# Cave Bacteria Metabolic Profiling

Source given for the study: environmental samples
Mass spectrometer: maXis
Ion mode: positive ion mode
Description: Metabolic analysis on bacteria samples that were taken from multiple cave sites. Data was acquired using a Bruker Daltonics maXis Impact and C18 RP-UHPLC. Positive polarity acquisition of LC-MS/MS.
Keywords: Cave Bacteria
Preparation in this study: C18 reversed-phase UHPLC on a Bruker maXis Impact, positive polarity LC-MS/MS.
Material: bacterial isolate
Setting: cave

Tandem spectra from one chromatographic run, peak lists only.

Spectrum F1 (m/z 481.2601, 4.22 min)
# mz|norm. int.
481.2627|100
172.0982|24
186.1134|17
248.9014|15
271.1609|14
293.1382|13
395.9689|13
129.1023|13
234.1459|13
86.0618|13

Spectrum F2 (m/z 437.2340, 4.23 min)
# mz|norm. int.
437.2344|100
172.0978|31
243.0934|15
380.7202|12
94.0275|11
364.2933|11
356.9626|11
343.0769|11
126.0919|11
233.1434|11

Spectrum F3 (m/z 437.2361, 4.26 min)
# mz|norm. int.
437.2376|100
110.0707|16
377.1957|13
262.9209|11
275.0675|11
292.1277|11
172.0939|10
156.1050|10
290.9568|10
338.8748|10

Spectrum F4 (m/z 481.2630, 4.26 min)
# mz|norm. int.
481.2633|100
172.0981|14
240.0784|12
265.1463|12
215.0582|10
424.1464|9
404.0501|9
109.0687|9
130.0909|9
110.0737|8

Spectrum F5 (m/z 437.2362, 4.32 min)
# mz|norm. int.
437.2372|100
158.0831|13
133.1087|11
173.0576|9
303.1197|9
113.0592|9
284.1913|9
367.9030|9
409.7215|9
101.0727|9

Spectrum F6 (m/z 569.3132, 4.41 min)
# mz|norm. int.
569.3136|100
397.1570|17
523.9838|16
531.1566|16
84.0527|15
504.4936|15
410.0192|15
155.0016|14
152.1099|14
374.0247|14

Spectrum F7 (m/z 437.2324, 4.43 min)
# mz|norm. int.
437.2355|100
211.1403|12
309.0487|9
355.3380|9
272.8526|9
316.3402|9
235.0593|8
348.1393|8
407.7075|8
168.1116|8

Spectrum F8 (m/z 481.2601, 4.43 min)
# mz|norm. int.
481.2602|100
172.0937|14
258.1364|12
434.2262|11
220.1450|11
285.1098|10
330.8679|10
217.9943|10
362.0807|10
386.2318|10

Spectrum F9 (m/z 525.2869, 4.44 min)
# mz|norm. int.
525.2869|100
390.1325|14
250.9093|12
147.0796|12
477.8862|12
243.1490|12
254.8955|12
338.9581|11
506.2532|11
209.0930|11

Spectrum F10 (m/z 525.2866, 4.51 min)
# mz|norm. int.
525.2862|100
129.0979|12
197.1295|10
243.8096|10
84.0471|10
195.9841|10
297.9072|10
120.0826|9
240.1362|9
490.6810|9

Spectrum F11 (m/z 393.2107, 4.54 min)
# mz|norm. int.
393.2083|100
146.0016|15
327.3628|14
334.9227|14
348.1135|14
87.0438|12
181.1034|12
110.0763|12
307.1375|12
110.9742|12

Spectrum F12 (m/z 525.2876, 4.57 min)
# mz|norm. int.
525.2881|100
273.1402|11
309.1134|10
391.9646|10
432.4018|10
130.0873|10
338.0405|10
470.9852|10
385.1586|9
403.9397|9

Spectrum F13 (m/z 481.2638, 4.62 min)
# mz|norm. int.
481.2614|100
110.0716|13
271.1583|9
417.1707|9
84.0473|9
218.9379|8
172.0981|8
144.9973|8
158.0907|8
268.1520|8

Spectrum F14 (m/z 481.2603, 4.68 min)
# mz|norm. int.
481.2640|100
202.1077|14
183.1528|13
277.1245|13
172.0968|11
337.0217|11
177.0166|10
130.0878|10
91.0559|10
261.1075|10

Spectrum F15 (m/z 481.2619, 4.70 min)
# mz|norm. int.
481.2607|100
172.0955|20
331.1972|19
119.0937|16
103.0567|15
84.0910|15
202.8982|14
380.1819|14
183.0185|14
293.3585|14

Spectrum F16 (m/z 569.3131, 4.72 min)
# mz|norm. int.
569.3115|100
325.1478|15
173.9949|15
187.0039|14
243.0625|14
291.1735|14
323.1079|14
487.2838|13
414.1956|13
441.0505|13

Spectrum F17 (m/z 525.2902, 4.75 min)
# mz|norm. int.
525.2886|100
172.0959|13
201.1240|8
424.0147|7
477.3132|7
415.9571|7
154.9422|7
204.9846|7
307.1454|7
371.8939|7

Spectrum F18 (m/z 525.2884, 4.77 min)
# mz|norm. int.
525.2889|100
104.8768|14
309.8199|12
102.0683|12
234.9103|11
321.9193|11
110.0757|10
245.9594|10
251.1018|10
314.2230|10

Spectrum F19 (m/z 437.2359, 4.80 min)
# mz|norm. int.
437.2368|100
101.0606|13
295.1861|12
212.0918|12
129.1006|11
87.0587|10
111.0391|10
255.1306|9
239.1794|9
318.9834|9

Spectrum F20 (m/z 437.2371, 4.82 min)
# mz|norm. int.
437.2361|100
397.1961|15
306.9328|14
253.0930|14
166.0920|13
362.7655|13
205.0956|13
146.9977|12
123.0965|12
123.1208|12

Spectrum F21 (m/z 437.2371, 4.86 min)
# mz|norm. int.
437.2362|100
211.1549|14
129.0984|13
311.6768|12
110.0726|12
394.9967|10
235.1296|9
332.9214|9
399.4815|9
154.1045|9

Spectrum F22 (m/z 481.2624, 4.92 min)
# mz|norm. int.
481.2619|100
172.0955|18
129.1011|13
254.0976|11
110.0713|9
323.1108|9
237.1605|8
312.0659|8
361.2827|8
224.9396|8

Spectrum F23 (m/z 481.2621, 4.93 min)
# mz|norm. int.
481.2636|100
110.0703|15
129.1008|14
136.1416|12
381.1707|11
342.0141|11
247.9807|10
84.0455|10
191.0982|10
261.0432|9

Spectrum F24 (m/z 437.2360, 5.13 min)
# mz|norm. int.
437.2347|100
110.0755|15
202.1070|13
241.0766|13
145.1046|12
369.0546|12
274.9909|12
188.9139|12
316.9812|11
172.1029|11

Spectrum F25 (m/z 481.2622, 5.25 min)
# mz|norm. int.
481.2612|100
136.0796|15
284.0470|10
422.2115|9
294.0806|9
245.1618|8
169.1365|8
174.0079|8
255.0385|8
263.2073|8

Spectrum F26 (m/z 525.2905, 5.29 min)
# mz|norm. int.
525.2876|100
130.0881|20
254.0985|17
296.2531|13
331.2162|12
172.0971|12
123.1251|11
319.1109|11
183.1636|11
459.1364|11

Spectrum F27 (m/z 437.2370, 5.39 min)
# mz|norm. int.
437.2357|100
257.0744|16
313.2175|14
107.0827|14
144.1033|13
99.0920|13
306.1674|13
265.1460|12
265.9655|12
157.0351|12

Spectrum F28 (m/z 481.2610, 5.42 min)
# mz|norm. int.
481.2625|100
110.0736|14
129.1013|13
192.0224|10
479.2479|9
242.0255|9
214.9209|8
379.1551|8
231.8584|8
246.0935|8

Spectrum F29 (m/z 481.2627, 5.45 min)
# mz|norm. int.
481.2607|100
172.0962|15
301.1427|12
368.6926|11
364.0242|10
110.0757|10
251.0766|10
255.0924|9
114.9737|9
208.0614|9

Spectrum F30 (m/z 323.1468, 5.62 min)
# mz|norm. int.
323.1469|100
251.1272|22
233.1100|16
303.1418|16
290.0145|11
100.0758|10
175.0899|9
304.1324|9
111.0434|8
251.0607|8

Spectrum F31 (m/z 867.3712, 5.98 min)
# mz|norm. int.
453.1675|100
454.1690|28
455.1690|11
453.0666|2
546.4612|2
456.1656|2

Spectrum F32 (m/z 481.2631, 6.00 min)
# mz|norm. int.
481.2616|100
172.0993|22
254.1058|16
259.0162|13
341.1657|11
313.3748|10
131.9852|9
398.2212|8
204.0356|8
277.0757|8

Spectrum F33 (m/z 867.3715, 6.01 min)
# mz|norm. int.
453.1685|100
454.1705|44
132.9942|12
368.9030|12
434.9774|12
530.0355|12
294.2960|12
695.0011|11
553.9266|11
226.9573|11

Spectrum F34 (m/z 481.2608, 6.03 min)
# mz|norm. int.
481.2644|100
172.0979|26
253.1497|17
254.1000|15
406.7658|10
255.0993|9
101.0628|9
186.1109|8
262.0513|8
163.0324|8

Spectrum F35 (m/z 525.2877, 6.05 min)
# mz|norm. int.
525.2878|100
107.0868|11
316.3582|10
116.0740|9
249.1118|9
373.2637|9
183.0831|9
284.9322|9
172.0942|8
366.0407|8

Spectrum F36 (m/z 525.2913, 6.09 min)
# mz|norm. int.
525.2884|100
172.0977|11
243.0379|11
331.1593|10
520.3303|10
424.9981|9
222.0015|9
180.1019|8
211.9763|8
409.2027|8

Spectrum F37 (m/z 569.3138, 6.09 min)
# mz|norm. int.
569.3109|100
172.0955|16
381.9511|12
354.0135|12
298.1583|11
262.9949|11
96.0371|11
412.9912|11
245.9970|10
349.4208|10

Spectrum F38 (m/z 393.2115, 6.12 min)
# mz|norm. int.
393.2107|100
313.1001|18
183.0537|16
130.9344|15
196.0374|15
353.2136|14
308.2127|14
354.2380|14
198.1359|14
87.0440|14

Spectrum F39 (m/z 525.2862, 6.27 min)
# mz|norm. int.
525.2886|100
172.1034|10
255.1089|9
175.0718|8
331.2196|7
324.1848|7
216.1323|7
315.1578|7
473.4438|7
110.0738|7

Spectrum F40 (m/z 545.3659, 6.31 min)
# mz|norm. int.
545.3625|100
335.1601|26
331.1763|16
148.9931|16
261.0613|14
259.1426|13
254.9725|12
314.0508|11
247.1209|11
339.0763|11

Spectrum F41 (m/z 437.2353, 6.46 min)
# mz|norm. int.
437.2369|100
178.9729|13
178.0486|13
136.0746|13
427.9214|12
102.0585|12
158.0844|12
105.0705|11
185.0928|11
315.0239|11

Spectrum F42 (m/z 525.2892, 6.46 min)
# mz|norm. int.
525.2886|100
291.1910|11
297.1745|9
162.0974|9
523.2780|8
373.6641|7
399.8481|7
160.9731|7
252.9389|7
431.3618|7

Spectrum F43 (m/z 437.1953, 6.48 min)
# mz|norm. int.
437.1983|100
176.9867|44
240.0849|42
332.8354|42
277.0164|39
303.0908|39
301.1801|33
157.1003|33
215.9221|33
367.7970|33

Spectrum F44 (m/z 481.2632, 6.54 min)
# mz|norm. int.
481.2625|100
186.1146|12
172.0998|10
244.9477|9
216.1002|8
439.2331|8
194.0954|8
315.1417|7
181.1039|7
226.1316|7

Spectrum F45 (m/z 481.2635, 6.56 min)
# mz|norm. int.
481.2630|100
172.0964|26
254.1027|15
235.0391|12
190.1875|10
393.4709|10
362.7788|9
479.2040|9
173.0987|9
313.1081|9

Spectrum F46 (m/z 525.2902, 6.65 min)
# mz|norm. int.
525.2935|100
289.0251|12
315.1943|11
249.1163|10
328.1493|9
329.1800|9
466.7867|8
239.0179|8
393.2035|8
113.8813|8

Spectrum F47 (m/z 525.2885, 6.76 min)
# mz|norm. int.
525.2915|100
87.0461|14
262.1323|11
462.0779|10
337.1030|10
201.0486|9
311.1763|9
326.1855|9
414.8242|9
281.1275|8

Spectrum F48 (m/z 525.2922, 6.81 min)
# mz|norm. int.
525.2894|100
317.2057|8
154.0265|8
483.2713|7
173.0571|6
293.2105|6
309.1712|6
186.1172|6
331.0294|6
345.1884|6

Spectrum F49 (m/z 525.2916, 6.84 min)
# mz|norm. int.
525.2933|100
172.0981|16
322.2785|9
158.0850|8
319.1098|8
87.0463|8
184.0781|7
369.2178|7
523.2631|7
204.0564|7

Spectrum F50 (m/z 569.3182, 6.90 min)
# mz|norm. int.
569.3171|100
123.0796|15
211.0291|13
182.1279|12
263.0799|12
315.1927|12
280.1725|12
302.1373|12
414.1857|12
176.0813|11

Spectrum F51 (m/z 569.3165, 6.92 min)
# mz|norm. int.
569.3198|100
337.2022|22
365.1524|17
330.1833|15
283.1581|14
343.2298|14
172.0997|14
389.1814|13
107.9696|13
101.0591|13

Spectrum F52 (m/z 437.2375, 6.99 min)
# mz|norm. int.
437.2393|100
435.2743|11
158.0792|10
98.0704|8
247.1973|8
377.1053|7
159.1206|7
130.0899|7
358.3074|7
178.0469|7

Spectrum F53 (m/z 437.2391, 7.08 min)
# mz|norm. int.
437.2387|100
172.1037|16
164.9243|8
130.0857|8
181.1527|7
225.1351|7
306.1064|7
187.1109|7
359.2178|7
358.8111|7

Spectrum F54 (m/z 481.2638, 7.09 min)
# mz|norm. int.
481.2651|100
172.0981|25
158.0798|13
325.2603|7
254.1022|7
87.0420|7
284.2628|7
195.1096|6
205.0811|6
277.2253|6

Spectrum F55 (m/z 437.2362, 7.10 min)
# mz|norm. int.
437.2375|100
435.2192|12
132.0015|11
353.2111|10
371.2136|10
126.9802|8
355.2601|8
176.1075|8
195.0735|8
135.0796|8

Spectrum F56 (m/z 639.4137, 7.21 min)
# mz|norm. int.
639.4127|100
363.1954|7
247.0975|7
363.2274|6
467.2049|6
361.2752|6
288.9956|5
363.2560|5
364.2130|5
155.0673|5

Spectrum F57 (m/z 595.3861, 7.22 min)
# mz|norm. int.
595.3878|100
319.2275|15
315.1974|7
301.1472|6
331.1812|4
317.2065|4
107.0857|4
311.2271|4
203.1152|3
297.0290|3

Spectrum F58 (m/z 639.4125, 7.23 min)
# mz|norm. int.
639.4134|100
148.9965|16
438.2992|16
239.9200|15
235.0981|12
435.2665|12
379.2395|11
347.1494|11
365.1925|11
275.1453|10

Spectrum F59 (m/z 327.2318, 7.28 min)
# mz|norm. int.
327.2313|100
325.2093|13
151.1244|10
149.0788|10
134.0124|9
131.0876|9
82.0659|8
99.9732|8
266.2559|8
312.3286|8

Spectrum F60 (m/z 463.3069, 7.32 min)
# mz|norm. int.
463.3055|100
156.0746|14
328.8485|9
103.0392|9
158.0865|9
209.1880|9
240.0857|9
146.0819|9
184.0597|9
435.1452|8

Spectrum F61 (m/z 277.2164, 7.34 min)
# mz|norm. int.
149.0254|100
121.0296|13
150.0297|12
149.0632|7
91.0604|5
109.1046|5
166.0804|4
131.0876|4
233.1906|4
115.0576|4

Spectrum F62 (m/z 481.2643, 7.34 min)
# mz|norm. int.
481.2650|100
172.0970|15
345.2403|11
141.0802|10
176.0499|9
193.0994|9
101.0613|8
155.8675|8
421.2429|8
147.1217|7

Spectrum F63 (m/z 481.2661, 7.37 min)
# mz|norm. int.
481.2656|100
172.0957|17
345.2386|13
254.0994|9
220.0526|7
346.2433|7
285.7975|6
321.2104|6
186.1365|6
164.9324|6

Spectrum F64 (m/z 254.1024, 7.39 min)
# mz|norm. int.
213.0391|100
172.1022|30
112.0767|21
87.0465|16
128.0649|11
184.0345|11
101.0645|11
105.0732|11
214.0426|10
97.0671|9

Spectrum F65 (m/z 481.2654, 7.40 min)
# mz|norm. int.
481.2672|100
172.0957|11
346.2549|10
344.2390|9
254.1052|9
343.2213|9
302.9922|8
179.1203|7
299.2190|7
178.0922|7

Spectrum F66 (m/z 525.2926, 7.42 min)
# mz|norm. int.
525.2932|100
301.1451|20
374.3047|9
345.2337|9
337.1049|7
307.1203|7
232.9665|7
250.0687|7
172.0930|6
509.3403|6

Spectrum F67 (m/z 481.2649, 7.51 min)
# mz|norm. int.
481.2668|100
263.1289|21
343.2236|12
310.1271|11
309.2841|9
212.0921|8
346.3649|7
173.1035|6
207.1009|6
252.1383|6

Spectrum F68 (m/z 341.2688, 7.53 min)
# mz|norm. int.
341.2697|100
81.0716|7
97.9703|6
240.1280|6
298.2435|6
66.0038|6
85.0644|6
145.1135|5
172.1113|5
163.1494|5

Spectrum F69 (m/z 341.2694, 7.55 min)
# mz|norm. int.
341.2708|100
85.0662|15
227.0761|9
255.0984|8
212.0159|8
231.1167|8
186.8916|8
129.0929|8
137.0699|7
312.2032|7

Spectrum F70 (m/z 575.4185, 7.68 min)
# mz|norm. int.
575.4157|100
132.9906|5
117.9629|5
393.2126|5
240.0893|5
321.2660|5
321.2161|5
572.3693|5
167.0119|5
184.0920|5

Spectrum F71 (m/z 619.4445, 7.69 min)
# mz|norm. int.
619.4441|100
540.0138|28
415.9851|15
316.9446|14
221.0121|13
343.2246|13
148.9917|12
307.2352|12
226.0674|12
234.0721|12

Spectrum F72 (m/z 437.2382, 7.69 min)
# mz|norm. int.
437.2378|100
187.0272|10
435.3058|9
297.2380|8
129.1018|8
259.1364|8
363.2350|8
330.1447|8
203.1861|7
206.1207|7

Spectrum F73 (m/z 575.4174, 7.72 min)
# mz|norm. int.
575.4173|100
162.0756|12
86.0958|12
245.1515|11
503.7879|11
266.9995|10
291.2330|10
360.2255|10
343.2419|10
277.1723|10

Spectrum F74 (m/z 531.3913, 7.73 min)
# mz|norm. int.
531.3898|100
172.0986|11
254.1045|6
291.2249|5
255.1074|4
345.2483|4
378.1216|4
216.9235|4
177.0856|4
139.1112|4

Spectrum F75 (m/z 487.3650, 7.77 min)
# mz|norm. int.
487.3646|100
172.1004|14
184.8926|6
185.1267|6
186.1152|6
261.1020|5
137.0652|5
445.1808|5
483.0504|5
173.0252|5

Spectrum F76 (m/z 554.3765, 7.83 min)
# mz|norm. int.
554.3781|100
447.3009|18
158.0846|9
389.2621|9
179.9675|8
290.1439|7
313.2119|7
343.2314|7
301.1788|7
393.2722|7

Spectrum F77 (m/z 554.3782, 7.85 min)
# mz|norm. int.
554.3770|100
389.2537|8
551.3737|6
551.3239|5
447.2956|5
327.2334|5
162.0784|5
469.8001|5
355.1960|5
433.2706|4

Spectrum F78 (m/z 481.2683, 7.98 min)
# mz|norm. int.
481.2694|100
184.8944|16
164.9330|10
281.0098|10
99.0714|9
254.1059|9
248.0898|8
393.9394|8
479.3454|8
263.0524|7

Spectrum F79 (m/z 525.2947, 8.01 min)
# mz|norm. int.
525.2944|100
301.1422|10
523.2659|8
184.8930|8
249.1081|8
393.9745|6
101.0617|6
361.3439|6
237.0104|6
267.1106|6

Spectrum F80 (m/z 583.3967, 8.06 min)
# mz|norm. int.
583.3955|100
389.2576|7
505.3516|7
447.3044|6
346.7935|5
301.1429|4
277.1905|4
371.2448|4
142.0504|4
188.0456|4

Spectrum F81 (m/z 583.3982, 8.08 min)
# mz|norm. int.
583.3990|100
447.2992|5
254.1042|5
389.2563|4
581.3303|4
133.0879|4
99.0851|4
261.0797|4
532.4410|4
117.0926|4

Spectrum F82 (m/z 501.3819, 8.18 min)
# mz|norm. int.
501.3813|100
184.8904|23
90.9789|11
151.0154|9
64.0294|9
301.1478|9
283.2773|9
314.1881|9
147.1298|8
172.0961|8

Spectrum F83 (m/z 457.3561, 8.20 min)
# mz|norm. int.
457.3567|100
298.7524|8
172.1116|8
411.2567|8
319.2360|8
324.2599|7
346.2661|7
132.0094|7
240.0946|7
145.1066|7

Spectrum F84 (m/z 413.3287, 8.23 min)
# mz|norm. int.
413.3284|100
411.4827|28
119.0908|16
102.8522|15
222.8726|14
371.2471|14
217.1087|13
176.1457|13
144.0740|13
277.9560|13

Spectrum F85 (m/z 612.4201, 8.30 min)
# mz|norm. int.
612.4222|100
447.2981|11
389.2574|9
319.2612|7
563.3924|7
115.0818|6
387.2419|5
134.1191|5
184.8881|5
109.0700|5

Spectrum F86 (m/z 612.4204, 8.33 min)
# mz|norm. int.
612.4215|100
447.2998|6
389.2648|6
184.8936|5
301.1441|4
117.0928|4
608.3301|4
338.2642|4
432.2462|4
563.3891|4

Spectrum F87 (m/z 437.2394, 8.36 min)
# mz|norm. int.
437.2390|100
131.0861|7
401.8380|7
184.9007|6
101.9832|6
389.3097|6
183.1069|6
369.3156|6
369.1246|6
435.2279|6

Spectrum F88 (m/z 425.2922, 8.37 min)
# mz|norm. int.
425.2921|100
327.7993|7
97.1068|7
272.8402|6
347.1772|6
219.1878|6
384.2594|6
171.0158|6
199.0321|6
363.2445|6

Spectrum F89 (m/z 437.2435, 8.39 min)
# mz|norm. int.
437.2414|100
346.7921|12
288.8417|8
251.1682|7
336.8365|7
351.2000|7
123.1203|7
198.0769|7
133.1036|6
142.0865|6

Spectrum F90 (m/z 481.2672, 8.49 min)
# mz|norm. int.
481.2710|100
184.8975|15
108.9704|7
239.1304|6
173.1016|6
236.1325|6
130.0981|6
172.1047|6
164.1607|6
289.1761|6

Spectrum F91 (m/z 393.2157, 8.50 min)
# mz|norm. int.
393.2136|100
149.0239|16
391.2875|14
109.1033|10
323.1729|10
181.1238|9
134.1030|8
182.0515|8
130.1593|8
311.2741|8

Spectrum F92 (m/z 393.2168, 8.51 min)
# mz|norm. int.
393.2158|100
391.2790|23
184.8960|20
172.1013|18
99.0438|15
149.0298|14
72.0487|13
123.0452|13
72.9831|12
285.0902|11

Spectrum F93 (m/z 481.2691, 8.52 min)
# mz|norm. int.
481.2685|100
184.8928|16
190.1288|14
479.2475|10
240.0872|9
109.0679|9
135.1175|8
461.4359|8
219.1552|7
254.1379|7

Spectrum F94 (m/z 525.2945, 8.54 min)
# mz|norm. int.
525.2944|100
184.8932|10
172.0971|10
523.2828|9
185.9017|8
328.8655|8
128.0633|8
158.0877|7
105.0717|7
252.8763|7

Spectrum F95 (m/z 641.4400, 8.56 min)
# mz|norm. int.
641.4432|100
285.8146|5
184.8955|5
389.2585|5
633.6765|4
505.3477|4
563.3881|4
473.2460|4
561.3684|4
244.1671|4

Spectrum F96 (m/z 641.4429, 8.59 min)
# mz|norm. int.
641.4427|100
284.8159|4
331.2084|4
389.2589|4
447.3040|4
359.2281|4
233.1860|3
251.0672|3
118.0973|3
117.0917|3

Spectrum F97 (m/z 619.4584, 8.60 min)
# mz|norm. int.
87.0450|100
540.0154|87
158.0951|84
175.1359|73
617.4842|64
231.1722|60
137.1075|58
126.8648|56
475.9265|56
99.0834|56

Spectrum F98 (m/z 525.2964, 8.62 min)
# mz|norm. int.
525.2946|100
522.5981|12
184.8944|11
231.1051|10
172.1078|9
136.0667|9
186.1183|8
213.1101|8
216.9243|8
444.3593|8

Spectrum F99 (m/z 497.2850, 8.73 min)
# mz|norm. int.
497.2831|100
441.2189|26
495.2440|17
438.2393|15
116.9745|13
299.2130|12
172.1019|11
173.1067|10
291.2042|10
442.2195|10

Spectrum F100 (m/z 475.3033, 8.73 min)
# mz|norm. int.
307.1131|100
251.0500|89
363.1779|74
325.1231|21
364.1856|19
252.0524|15
473.3696|15
172.1023|10
308.1154|10
473.1944|10

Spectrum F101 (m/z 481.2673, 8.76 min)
# mz|norm. int.
481.2711|100
172.1012|10
479.3492|10
461.4298|9
145.1018|7
346.1552|7
161.0630|6
198.1858|6
109.1032|6
173.0988|6

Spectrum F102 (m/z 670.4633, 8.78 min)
# mz|norm. int.
670.4641|100
447.2997|8
668.4161|7
563.3824|7
505.3412|6
185.8938|5
172.1012|5
179.1082|5
667.4171|5
309.1391|4

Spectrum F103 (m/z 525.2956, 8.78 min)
# mz|norm. int.
525.2966|100
184.8943|16
523.2719|10
301.1470|8
97.1050|7
346.8111|6
200.1332|6
190.9059|6
186.1107|6
333.8630|6

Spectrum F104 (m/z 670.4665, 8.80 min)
# mz|norm. int.
670.4656|100
447.3002|6
284.8165|4
651.3539|4
505.3436|4
667.4051|4
175.1455|4
157.1025|4
387.2394|3
354.8050|3

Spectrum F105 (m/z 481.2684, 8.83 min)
# mz|norm. int.
481.2700|100
172.0978|9
123.0653|6
109.1159|6
368.8200|6
191.0926|5
281.1140|5
379.2070|5
184.8869|5
380.1094|5

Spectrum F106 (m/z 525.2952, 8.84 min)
# mz|norm. int.
525.2986|100
184.8936|15
523.6083|11
523.2782|10
522.6108|9
252.8851|8
105.0738|8
150.0962|8
108.0533|7
256.1674|7

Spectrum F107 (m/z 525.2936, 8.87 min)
# mz|norm. int.
525.2952|100
184.8912|15
523.2754|13
221.0132|9
522.6085|9
107.9684|8
375.2878|7
293.2229|7
488.4626|7
238.1325|7

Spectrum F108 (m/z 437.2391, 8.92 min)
# mz|norm. int.
437.2405|100
184.8891|13
435.2290|8
95.0838|8
180.9447|7
184.0679|7
225.2195|6
149.0233|6
221.1985|6
323.1859|6

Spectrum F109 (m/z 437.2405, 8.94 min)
# mz|norm. int.
437.2405|100
389.2977|14
435.2198|13
271.9924|8
195.0744|8
239.1417|8
252.8884|8
328.8026|7
240.1633|7
172.1058|7

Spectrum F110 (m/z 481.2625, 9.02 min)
# mz|norm. int.
481.2631|100
184.8910|14
479.2631|12
296.1193|6
185.1383|6
335.2358|6
113.0930|6
190.1073|6
471.7491|6
283.1232|5

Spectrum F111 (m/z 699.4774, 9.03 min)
# mz|norm. int.
699.4756|100
184.8906|6
469.7737|5
331.2009|5
661.2986|5
190.9002|4
172.1005|4
175.1399|4
424.7723|4
506.3345|4

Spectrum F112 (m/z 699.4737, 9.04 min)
# mz|norm. int.
699.4750|100
184.8906|7
389.2482|5
101.0925|4
172.1172|4
374.8705|4
564.3740|4
317.7879|4
390.2778|4
301.2101|4

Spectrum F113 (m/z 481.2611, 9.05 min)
# mz|norm. int.
481.2618|100
172.1009|12
188.1525|8
479.3692|7
235.1081|6
173.1017|6
208.1242|6
403.4002|6
249.1555|6
195.0197|6

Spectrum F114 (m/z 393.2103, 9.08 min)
# mz|norm. int.
393.2080|100
184.8923|18
309.8938|12
95.0869|11
391.3304|11
141.1268|10
243.1776|10
193.2035|10
97.1056|10
165.8799|10

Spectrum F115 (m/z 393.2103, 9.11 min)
# mz|norm. int.
393.2119|100
184.8887|27
345.2755|13
149.1387|11
325.2415|10
390.2592|10
83.0897|10
158.0764|10
189.1714|9
321.2959|9

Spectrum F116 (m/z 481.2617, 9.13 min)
# mz|norm. int.
481.2632|100
184.8861|11
479.2490|7
259.0958|6
439.3699|6
119.0873|6
149.0972|6
221.1492|6
479.4307|6
167.0799|6

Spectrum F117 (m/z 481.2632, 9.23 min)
# mz|norm. int.
481.2630|100
172.0965|13
130.0874|9
87.0644|9
184.8875|8
177.1293|8
371.9366|8
274.1418|7
162.9157|7
355.4175|7

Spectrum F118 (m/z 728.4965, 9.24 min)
# mz|norm. int.
728.4960|100
346.7951|10
282.1477|9
235.1543|8
363.2891|8
696.9516|8
117.0936|8
348.7821|7
464.8928|7
175.0007|7
